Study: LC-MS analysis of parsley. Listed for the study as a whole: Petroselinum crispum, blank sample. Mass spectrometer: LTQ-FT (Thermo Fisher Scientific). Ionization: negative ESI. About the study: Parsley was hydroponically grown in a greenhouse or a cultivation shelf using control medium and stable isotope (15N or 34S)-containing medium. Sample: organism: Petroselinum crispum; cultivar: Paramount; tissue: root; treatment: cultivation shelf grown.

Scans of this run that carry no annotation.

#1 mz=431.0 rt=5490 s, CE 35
281.0	100
168.9	93
230.9	16
413.3	8
387.3	6
219.1	6
412.6	5
248.2	4
331.1	4
160.9	3
180.8	3
371.0	3
378.0	2
431.1	2

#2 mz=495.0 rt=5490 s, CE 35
431.1	100
255.3	10

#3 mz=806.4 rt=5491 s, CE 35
759.4	100
762.5	56
728.5	40
788.5	39
760.6	17
710.3	14
306.1	11
787.5	10
666.6	10
770.9	9
606.1	9
806.6	8
662.7	8
623.5	7
761.5	7
695.7	7
474.1	7
511.0	6
553.1	6
757.8	6
643.6	5
408.1	5

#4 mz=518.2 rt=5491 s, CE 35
501.5	100
503.5	61
500.6	55
482.0	33
474.7	21
499.9	20
488.6	18
497.3	17
475.4	14
446.2	13
483.2	10
450.4	9
343.9	8
474.1	7
502.4	7
318.9	7
265.0	7
358.5	5
451.1	5
464.3	4
436.0	3
462.7	3

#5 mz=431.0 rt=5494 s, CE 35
281.1	100
168.9	75
231.1	7
413.1	5
431.3	4
387.0	4
269.0	4
282.1	4
389.3	3
342.3	3
219.0	2

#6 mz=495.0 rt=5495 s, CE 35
431.0	100
255.3	6

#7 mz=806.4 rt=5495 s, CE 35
762.4	100
759.6	50
788.6	41
728.5	30
760.6	29
787.8	18
306.1	14
602.6	11
710.6	10
487.3	9
718.3	9
746.4	9
591.9	8
769.2	8
553.8	7
546.5	7
548.2	7
564.4	6
765.2	6
288.1	6
294.5	6
806.4	5

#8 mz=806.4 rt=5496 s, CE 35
763.4	100
789.7	47
762.4	46
788.4	34
729.3	23
760.6	23
692.9	22
539.1	13
745.3	11
710.6	10
306.2	10
669.7	9
751.0	9
548.5	9
471.4	8
806.7	8
761.7	8
574.6	8
713.6	8
437.2	8
593.1	7
551.4	6

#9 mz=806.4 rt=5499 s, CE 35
762.5	100
759.5	61
728.6	47
760.4	45
788.6	38
758.9	20
744.7	14
306.2	14
787.6	13
517.9	13
677.4	9
598.2	8
587.4	8
254.0	7
773.6	6
806.6	6
608.5	5
579.1	5
577.5	5
737.1	5
707.5	5
710.5	5

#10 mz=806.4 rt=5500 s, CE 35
760.7	100
763.5	87
762.2	78
789.7	66
728.7	55
788.7	45
306.2	38
694.8	24
773.4	23
729.6	21
357.0	16
287.9	16
719.4	16
580.7	15
437.0	14
685.7	14
653.7	13
663.8	12
536.0	10
678.6	10
684.0	10
462.4	9

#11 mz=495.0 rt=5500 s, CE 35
432.0	100
431.1	29
256.3	7
477.4	3
255.4	2

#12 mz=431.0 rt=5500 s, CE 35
388.3	100
169.0	56
281.1	47
282.1	29
387.5	22
413.2	21
431.0	15
170.0	14
399.2	11
414.2	10
339.3	8
371.4	7
231.1	7
385.3	7
393.2	6
269.2	6
343.4	4
415.2	4
270.1	3
311.5	3
390.4	3
341.4	3

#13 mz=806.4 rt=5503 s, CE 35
763.4	100
762.2	48
788.6	46
760.4	40
729.4	40
306.1	35
598.5	26
789.6	25
728.5	23
771.5	20
745.4	17
343.3	15
591.5	14
767.3	14
721.8	12
778.0	9
662.7	9
754.5	9
574.9	9
505.6	9
791.0	9
616.5	9

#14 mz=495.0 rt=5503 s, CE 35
432.1	100
431.1	23
255.4	4
256.3	3

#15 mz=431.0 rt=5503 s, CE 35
169.0	100
281.0	80
431.1	30
282.1	18
231.0	16
388.4	11
399.3	9
413.4	9
387.3	4
169.9	3
219.1	3
325.3	3
404.2	2
416.5	2
339.1	2
341.1	2

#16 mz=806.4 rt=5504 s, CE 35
764.7	100
763.8	82
789.7	67
761.6	47
646.0	43
635.9	38
496.3	34
752.4	30
309.3	28
790.4	24
690.7	24
306.3	24
395.4	24
682.1	23
665.4	23
704.6	22
711.8	21
730.5	20
325.1	20
762.3	19
555.2	18
424.5	17

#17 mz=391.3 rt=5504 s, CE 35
345.2	100
373.5	32
372.8	22
327.4	20
347.3	9
374.2	8
337.2	6
375.4	4
335.1	3
329.4	3
328.8	3
305.1	3
273.5	2

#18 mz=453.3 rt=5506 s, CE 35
407.3	100
435.1	5

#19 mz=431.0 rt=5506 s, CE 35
281.1	100
169.0	81
431.1	29
282.1	16
413.2	12
231.1	11
399.3	10
388.3	8
387.3	6
341.3	5
219.0	5
170.0	5
298.3	4
269.3	4
404.3	3
331.3	3
414.3	3
343.6	2
339.5	2
261.3	2
400.3	2
393.9	2

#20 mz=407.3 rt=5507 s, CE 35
389.3	100
343.4	8

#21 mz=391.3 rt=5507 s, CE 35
345.3	100
373.3	49
327.4	20
337.3	6
347.2	4
371.2	4
375.4	4
355.3	3
241.2	2

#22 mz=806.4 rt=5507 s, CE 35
729.7	100
761.7	92
763.5	89
774.3	86
764.5	75
637.0	71
790.6	66
745.4	54
519.2	50
728.4	42
478.4	41
772.8	37
706.9	37
762.6	36
353.6	35
425.3	33
730.8	33
566.5	31
789.7	30
792.6	30
306.3	29
791.9	29

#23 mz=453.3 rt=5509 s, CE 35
407.4	100
435.1	5

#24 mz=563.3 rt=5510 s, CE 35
269.1	100
517.2	45
431.1	20
281.4	19
443.2	9
270.1	9
311.0	4
546.6	3
485.5	3
391.3	2
413.3	2

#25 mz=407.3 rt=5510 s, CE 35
389.4	100
343.3	7
329.4	2
337.3	2

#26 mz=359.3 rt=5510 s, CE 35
341.3	100
343.4	4

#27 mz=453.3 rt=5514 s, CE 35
407.5	100
435.3	5

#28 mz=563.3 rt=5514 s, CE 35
269.1	100
517.2	44
281.3	24
431.2	16
270.1	4
519.5	4
311.0	4
443.4	2

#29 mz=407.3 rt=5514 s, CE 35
389.3	100
343.3	7
361.3	2
337.3	2

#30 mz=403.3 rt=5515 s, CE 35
385.5	100
387.5	74
339.4	59
357.1	41
384.7	38
359.3	22
299.3	13
341.2	11
274.2	7
310.9	7
183.1	7
223.2	7
286.9	6
375.2	6
331.3	6
289.4	6
253.3	6
259.1	5
221.4	5
382.9	4
152.1	4
128.0	4

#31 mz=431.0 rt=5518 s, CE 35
281.1	100
169.0	87
399.2	17
231.1	15
413.2	5
431.1	3
257.3	3
219.0	3
387.4	3
269.1	3
282.0	2
349.2	2

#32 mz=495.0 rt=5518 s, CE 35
431.2	100

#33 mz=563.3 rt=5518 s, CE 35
269.1	100
517.3	57
281.3	31
431.1	13
443.3	10
545.5	6
253.1	4
371.1	3
270.0	3
397.4	3
491.2	3
310.9	2

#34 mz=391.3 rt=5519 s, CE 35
345.3	100
373.2	46
327.3	23
337.4	10
359.5	6
374.3	5
137.4	3
312.3	3
247.1	3
349.0	3
375.6	2
305.2	2

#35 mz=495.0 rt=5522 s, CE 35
431.2	100

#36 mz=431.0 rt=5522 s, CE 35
281.0	100
169.0	90
231.0	11
399.2	9
412.5	8
413.1	7
218.9	5
403.4	4
269.0	3
384.4	3
386.3	2
257.3	2
279.3	2
356.3	2

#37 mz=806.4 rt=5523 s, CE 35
762.5	100
759.5	71
788.1	36
728.5	32
593.5	20
777.2	12
710.6	10
525.0	9
461.6	8
643.6	7
609.6	7
783.8	7
804.8	6
306.2	6
718.6	6
779.0	6
772.9	6
760.4	5
738.3	5
428.1	5
483.6	5
551.4	5

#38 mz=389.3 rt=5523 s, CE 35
371.3	100
372.4	17
373.4	11
343.1	2

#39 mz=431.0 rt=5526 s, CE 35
281.0	100
169.0	84
399.3	14
413.4	13
231.1	11
386.4	6
269.2	6
412.4	6
431.2	6
387.2	5
218.8	4
371.4	3
312.3	3
411.2	3
369.3	3
288.5	2
275.2	2
321.3	2
384.3	2
397.2	2

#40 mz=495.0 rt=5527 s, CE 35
431.1	100

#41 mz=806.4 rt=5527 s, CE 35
762.5	100
759.5	73
728.5	37
788.4	22
760.4	20
534.1	11
789.3	10
769.9	10
791.0	10
758.6	10
743.9	9
522.3	8
692.4	8
708.4	6
765.2	6
726.0	6
777.5	6
787.4	5
306.2	5
685.1	5
612.5	5
746.7	5

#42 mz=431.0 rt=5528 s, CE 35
169.0	100
281.0	94
399.3	55
413.3	41
339.3	17
431.2	16
282.0	15
371.2	14
414.2	11
231.2	11
269.2	11
387.4	9
218.9	8
169.9	6
400.5	6
388.4	6
257.4	6
341.2	6
211.1	5
298.3	5
312.5	5
302.3	5

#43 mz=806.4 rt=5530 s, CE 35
762.5	100
759.6	79
788.6	78
728.5	25
760.6	24
788.0	21
666.8	9
778.4	8
678.2	8
767.7	8
761.3	7
789.6	6
421.5	6
428.4	6
306.3	5
777.4	5
535.9	5
648.6	5
735.8	5
797.3	5
692.1	4
744.5	4

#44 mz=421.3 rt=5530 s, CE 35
403.2	100
375.2	59
357.2	33
353.1	33
339.4	26
393.3	21
404.5	18
253.4	18
374.4	17
377.1	11
325.2	9
157.1	8
173.2	7
259.1	7
271.3	6
337.5	6
389.6	6
333.5	6
347.4	5
313.6	5
129.2	4
359.2	4

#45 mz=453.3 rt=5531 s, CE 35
408.4	100
407.4	7
436.2	5

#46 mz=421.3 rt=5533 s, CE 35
403.3	100
374.9	53
325.3	40
339.3	31
377.2	29
376.3	21
404.0	17
343.2	17
393.2	14
353.2	13
321.0	13
337.3	11
239.2	10
341.3	9
271.1	8
385.4	8
378.0	7
152.9	7
357.3	7
351.3	7
283.1	6
218.9	5

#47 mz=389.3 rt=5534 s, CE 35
371.3	100
372.4	14
373.4	12
343.3	4

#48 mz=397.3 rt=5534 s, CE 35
343.4	100
379.0	80
353.2	60
350.9	47
325.2	44
380.0	27
353.9	24
359.2	23
355.2	23
341.6	19
323.3	17
337.3	17
311.1	16
327.3	13
377.2	12
295.5	10
313.2	9
271.3	9
331.1	8
263.2	6
248.5	6
367.4	6

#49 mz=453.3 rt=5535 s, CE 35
408.4	100
407.4	20
436.0	4
436.9	4

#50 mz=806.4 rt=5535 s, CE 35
759.4	100
762.3	72
728.4	47
788.2	34
760.5	21
738.5	10
372.5	10
766.8	10
744.8	9
777.4	8
758.4	8
789.0	8
477.4	7
537.7	7
475.2	5
306.2	5
773.3	5
710.4	4
694.5	4
761.2	4
474.3	4
666.4	4

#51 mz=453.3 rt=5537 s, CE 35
407.3	100
435.2	5

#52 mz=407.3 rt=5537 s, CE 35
389.4	100
343.3	7
329.4	2

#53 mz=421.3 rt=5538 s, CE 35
375.1	100
403.2	87
377.3	68
339.3	24
347.1	24
177.3	20
223.2	19
341.3	18
363.3	18
371.0	13
405.4	13
357.4	13
368.9	13
376.3	10
290.0	9
337.4	9
385.6	9
253.2	8
392.1	8
134.8	7
295.5	7
287.4	6

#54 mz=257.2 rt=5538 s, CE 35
239.1	100
211.1	46
213.2	31
128.1	20
172.8	13
241.2	12
171.2	12
199.2	11
145.1	10
214.2	8
92.9	6
155.1	6
221.2	5
127.0	5
101.2	4
215.5	4
216.3	4
225.2	3
242.3	3
240.0	3
229.3	3
227.1	2

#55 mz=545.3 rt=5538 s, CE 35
471.4	100
453.4	67
385.4	24
501.4	9
175.0	7
481.1	7
439.3	6
500.6	5
527.0	5
465.4	5
530.1	4
160.0	3
528.2	2

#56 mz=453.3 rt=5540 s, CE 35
407.4	100
435.1	5

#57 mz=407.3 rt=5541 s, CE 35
389.4	100
343.5	8
329.4	2

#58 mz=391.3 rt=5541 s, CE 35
345.2	100
373.2	56
327.2	26
347.3	13
374.5	10
373.9	8
337.3	7
375.4	7
255.6	3
263.2	3
371.2	3
331.2	2
243.4	2
363.8	2

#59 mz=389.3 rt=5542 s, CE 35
371.3	100
372.4	12
373.4	12
343.3	4

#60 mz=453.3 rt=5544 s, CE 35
407.4	100
435.2	6
